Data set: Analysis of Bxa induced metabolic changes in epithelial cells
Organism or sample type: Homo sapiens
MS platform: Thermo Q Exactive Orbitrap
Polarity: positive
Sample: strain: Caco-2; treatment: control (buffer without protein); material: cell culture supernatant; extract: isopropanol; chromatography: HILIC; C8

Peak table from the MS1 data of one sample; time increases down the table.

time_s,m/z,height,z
120,311.549,2.2e4,-
120,71.037,2.0e4,-
120,552.061,1.9e5,-
120,446.054,1.9e5,1
120,499.058,1.7e5,-
120,497.061,1.3e5,-
120,707.076,1.1e5,-
120,289.041,9.4e4,-
120,389.057,5.8e4,-
120,495.064,5.2e4,-
120,365.551,4.2e4,-
120,364.552,3.9e4,-
120,342.045,1.9e5,-
120,444.057,1.6e5,-
120,393.051,1.5e5,-
120,391.054,1.5e5,-
120,181.038,9.0e4,-
120,395.048,7.0e4,-
120,605.064,6.5e4,-
120,232.044,5.5e4,-
120,339.049,5.5e4,-
120,344.042,4.5e4,-
120,660.064,4.4e4,-
120,450.048,4.1e4,-
120,317.325,3.5e4,-
120,166.097,3.3e4,-
120,79.229,3.1e4,-
120,417.556,2.6e4,-
120,79.008,2.4e4,-
120,397.045,2.4e4,-
120,79.451,2.4e4,-
120,79.230,2.2e4,-
120,505.049,1.9e4,-
121,501.055,1.2e5,-
121,234.041,2.7e4,-
121,656.070,2.3e4,-
121,194.070,1.9e4,-
121,196.170,1.9e5,-
121,609.058,3.6e4,-
122,607.061,6.0e4,-
122,603.067,3.7e4,-
122,662.061,3.1e4,-
123,316.321,1.9e5,-
123,670.365,2.5e4,-
123,473.554,1.9e4,-
126,381.112,1.1e5,1
126,383.127,4.9e4,-
126,74.096,3.1e4,-
126,397.143,2.9e4,1
126,365.117,2.6e4,-
127,455.189,8.1e4,1
129,407.016,2.1e4,-
129,262.144,2.5e4,-
130,359.218,4.0e4,1
130,130.086,2.2e4,-
130,202.078,3.2e4,-
131,120.044,2.3e4,-
131,246.134,2.5e4,-
132,244.118,2.4e4,-
132,468.244,1.2e5,1
132,473.200,2.6e4,-
132,195.088,3.2e4,-
133,195.076,3.1e4,-
133,158.154,2.3e4,-
133,394.353,5.1e4,1
134,203.081,1.1e5,-
134,399.251,9.4e4,1
134,337.102,6.6e4,-
134,380.337,5.3e4,1
134,408.369,2.0e4,-
134,345.202,3.2e4,-
134,363.311,1.9e4,-
134,257.100,9.5e4,1
134,252.144,8.9e4,1
134,173.081,6.4e4,-
134,458.348,6.0e4,1
134,280.176,4.9e4,-
134,352.306,2.1e4,-
135,256.227,6.4e4,1
135,444.332,3.8e4,1
135,366.213,1.9e5,1
135,314.306,1.1e5,1
135,258.207,9.3e4,1
135,272.222,8.7e4,1
135,452.395,7.0e4,1
135,254.212,5.7e4,-
135,315.134,3.6e4,-
135,229.180,2.3e4,-
135,225.196,2.0e4,-
135,211.169,1.0e5,1
135,193.159,8.6e4,1
135,273.254,7.3e4,-
135,175.148,5.2e4,-
135,262.129,4.9e4,-
135,250.178,3.7e4,-
135,240.196,3.0e4,-
135,128.107,2.8e4,-
135,184.170,2.4e4,-
135,135.047,2.2e4,-
135,466.411,2.1e4,-
136,214.180,1.7e5,1
136,289.249,1.7e5,1
136,266.173,1.2e5,1
136,242.212,1.1e5,1
136,149.027,3.9e4,-
136,180.175,3.7e4,-
136,191.128,2.6e4,-
136,208.170,2.2e4,-
136,272.259,2.2e4,-
136,242.175,9.6e4,1
136,419.219,7.8e4,1
136,301.119,6.0e4,1
136,495.992,3.1e4,-
136,400.122,2.1e4,-
136,207.159,1.9e5,1
136,279.094,1.1e5,1
136,200.164,6.9e4,1
136,731.102,4.5e4,1
136,393.020,3.4e4,-
136,218.154,3.0e4,-
136,333.145,2.7e4,-
136,343.188,2.3e4,-
136,224.186,2.3e4,-
137,377.046,1.9e5,1
137,156.040,1.1e5,-
137,626.339,8.2e4,1
137,199.046,7.3e4,-
137,512.271,4.8e4,1
137,753.084,2.3e4,-
137,424.364,1.4e5,1
137,548.504,7.1e4,1
137,298.186,4.9e4,-
137,280.118,2.8e4,-
137,159.065,2.1e4,-
138,180.066,1.9e5,1
138,250.988,1.1e5,-
138,105.033,1.1e5,1
138,198.149,9.5e4,-
138,216.159,3.7e4,-
138,186.149,2.4e4,-
138,503.378,1.9e4,-
139,118.065,4.8e4,-
139,502.374,7.2e4,-
139,183.102,2.1e4,-
140,344.042,2.2e4,-
140,501.055,5.3e4,-
140,172.133,4.5e4,-
140,714.065,4.0e4,-
140,772.397,3.0e4,1
140,389.057,2.7e4,-
140,296.128,2.6e4,-
141,391.054,5.9e4,-
141,680.481,4.6e4,1
141,245.983,2.9e4,-
141,605.064,2.8e4,1
141,488.359,2.8e4,-
141,283.050,1.1e5,-
141,261.133,6.8e4,1
141,393.051,5.4e4,-
141,399.028,3.9e4,1
141,660.064,2.0e4,-
142,499.058,7.0e4,-
142,553.059,4.7e4,-
142,223.027,3.2e4,-
142,151.006,3.1e4,-
142,295.048,2.9e4,-
142,395.048,2.8e4,-
142,716.062,2.7e4,-
142,361.140,2.2e4,-
142,287.044,1.2e5,-
142,323.170,8.7e4,-
142,251.185,6.7e4,-
142,663.454,5.5e4,1
142,554.058,4.9e4,-
142,551.062,3.3e4,-
142,550.064,2.9e4,-
142,556.055,2.1e4,-
142,366.176,2.0e4,-
142,411.242,5.7e4,1
142,721.056,3.2e4,-
142,355.051,2.8e4,-
143,552.061,5.8e4,-
143,127.050,4.0e4,-
143,355.052,2.5e4,-
143,555.056,3.0e4,-
143,409.180,2.8e4,-
143,91.054,2.7e4,-
143,712.068,3.4e4,-
144,497.061,5.7e4,-
144,273.169,4.7e4,1
144,556.297,7.0e4,1
144,355.077,2.3e4,-
144,238.120,2.2e4,-
144,76.039,1.1e5,-
144,503.052,2.5e4,-
145,180.102,1.8e5,1
145,442.060,2.6e4,-
145,216.196,3.8e4,1
145,170.118,2.8e4,-
145,339.049,2.0e4,-
146,160.038,3.8e4,-
147,179.041,1.5e5,-
147,160.039,5.4e4,-
147,162.047,4.3e4,-
148,160.038,8.6e4,-
148,382.160,4.8e4,-
148,336.094,2.0e4,-
149,670.365,4.7e4,1
149,91.055,2.8e4,-
149,335.116,1.4e5,-
150,178.077,4.4e4,-
150,495.145,4.3e4,-
151,510.170,5.8e4,1
151,375.060,1.9e4,-
151,373.062,2.0e5,-
151,686.232,1.8e5,-
151,494.142,1.7e5,-
151,351.101,1.5e5,-
151,669.205,1.3e5,1
151,83.776,6.7e4,-
151,83.777,6.0e4,-
151,468.390,5.5e4,-
151,348.102,4.9e4,-
151,289.101,4.5e4,-
151,381.112,4.4e4,-
151,342.212,3.8e4,-
151,173.453,3.2e4,-
151,378.149,2.9e4,-
151,335.481,2.2e4,-
151,434.211,2.0e4,-
152,306.099,4.1e4,-
152,91.055,4.0e4,-
152,130.050,3.2e4,-
152,360.087,2.3e4,-
152,694.186,3.0e4,1
152,177.068,2.7e4,-
152,142.032,4.9e4,-
152,476.035,3.5e4,-
152,382.171,2.1e4,-
153,350.089,1.9e5,1
153,687.235,6.5e4,-
153,374.066,3.8e4,-
153,424.154,3.7e4,-
153,238.020,2.3e4,-
153,160.047,1.8e5,-
153,367.096,9.2e4,-
153,693.183,6.7e4,-
153,466.201,5.7e4,-
153,452.185,3.2e4,-
154,160.046,1.4e5,-
154,161.040,6.5e4,-
154,91.055,3.7e4,-
154,76.798,2.3e4,-
154,160.039,1.9e5,-
154,189.069,1.0e5,-
154,268.101,6.3e4,-
154,289.080,5.0e4,-
154,339.108,2.2e4,-
154,331.075,6.0e4,-
154,160.035,3.2e4,-
154,623.179,2.5e4,-
154,321.091,2.5e4,-
154,116.033,2.4e4,-
154,369.067,9.7e4,1
154,335.125,5.8e4,-
155,161.042,1.5e5,-
155,359.084,1.1e5,-
155,120.044,9.5e4,1
155,336.121,3.8e4,-
155,335.081,3.6e4,-
155,160.052,3.1e4,-
155,160.034,3.1e4,-
155,333.091,1.7e5,1
155,366.149,7.1e4,-
155,257.129,6.0e4,1
155,335.132,3.0e4,-
155,160.051,2.7e4,-
155,354.120,2.5e4,-
156,163.042,5.9e4,-
156,176.066,4.9e4,-
156,176.077,2.2e4,-
157,91.055,3.5e4,-
158,162.047,5.8e4,1
158,351.081,4.5e4,-
158,173.454,2.5e4,-
158,353.117,1.3e5,-
158,193.143,4.8e4,-
159,437.374,2.2e4,-
159,144.048,2.2e4,-
160,177.043,1.7e5,-
160,160.039,8.9e4,-
160,382.171,2.4e4,-
160,546.401,2.3e4,-
160,91.055,2.2e4,-
161,176.075,2.8e4,-
162,179.040,1.6e5,-
162,176.066,2.5e4,-
162,484.191,2.1e4,-
162,220.111,5.7e4,-
162,576.199,4.5e4,1
163,455.269,5.8e4,-
163,259.189,5.8e4,1
163,202.086,2.3e4,-
163,284.171,2.0e4,-
164,177.043,2.0e5,-
165,200.092,3.4e4,-
165,222.124,2.7e4,-
167,335.094,2.2e4,-
167,177.043,1.9e5,-
168,179.040,2.0e5,-
168,90.055,1.1e5,-
168,461.211,3.9e4,1
169,447.215,4.2e4,1
169,181.053,2.0e4,-
169,184.097,1.3e5,1
169,237.170,2.4e4,-
169,203.111,3.6e4,-
169,377.046,2.0e4,-
170,220.124,1.1e5,-
171,221.116,4.3e4,-
171,127.050,1.0e5,1
173,192.052,1.2e5,-
174,220.113,7.1e4,-
175,220.124,6.6e4,-
175,222.124,2.7e4,-
176,616.177,3.4e4,-
176,384.223,2.2e4,1
176,196.170,1.9e5,-
177,386.239,5.3e4,-
177,714.391,4.7e4,-
177,669.180,2.6e4,-
178,192.052,1.1e5,-
178,179.128,4.2e4,-
178,220.112,5.0e4,-
179,220.124,3.2e4,-
179,113.034,5.4e4,-
180,324.092,3.8e4,-
180,100.076,5.6e4,-
182,238.107,2.3e4,-
183,203.081,1.1e5,-
183,195.088,2.1e4,-
184,196.170,1.9e5,-
185,246.114,3.6e4,-
186,146.081,1.9e5,-
186,128.071,4.3e4,-
186,196.170,1.9e5,-
187,203.081,1.0e5,-
187,419.552,2.4e4,-
187,317.139,5.9e4,-
187,484.385,2.7e4,-
187,152.118,2.2e4,-
188,590.427,2.9e4,-
189,266.104,6.5e4,1
189,223.154,5.3e4,-
191,160.043,2.0e5,-
191,203.081,1.1e5,-
192,328.197,2.6e4,1
192,196.170,2.0e5,-
192,499.295,9.0e4,-
193,81.045,2.3e4,-
194,115.095,1.2e5,-
194,158.027,6.9e4,1
196,160.076,9.0e4,-
198,124.087,1.1e5,-
198,176.078,4.0e4,-
199,428.249,2.8e4,1
199,115.095,1.3e5,-
199,203.081,1.1e5,-
200,758.417,4.2e4,-
200,116.045,2.8e4,-
201,196.170,1.9e5,-
201,149.931,3.5e4,-
201,165.112,4.0e4,-
202,147.931,3.9e4,-
202,190.957,2.4e4,-
203,281.196,2.0e4,-
203,192.052,1.2e5,-
203,188.958,2.3e4,-
203,209.153,2.2e4,-
204,247.093,4.9e4,1
204,159.051,1.2e5,-
204,115.050,3.5e4,-
205,250.988,1.3e5,-
205,211.071,9.5e4,-
206,430.265,4.5e4,-
207,153.041,1.7e5,-
207,456.126,1.1e5,-
209,184.986,1.9e4,-
209,394.353,2.7e4,-
209,457.129,2.5e4,-
210,192.052,1.3e5,-
210,426.141,7.1e4,-
211,211.189,1.3e5,-
211,208.099,1.9e4,-
212,381.112,2.1e4,1
213,439.117,4.7e4,-
213,285.083,7.3e4,1
213,548.504,3.8e4,-
214,211.189,1.2e5,-
215,125.059,2.4e4,-
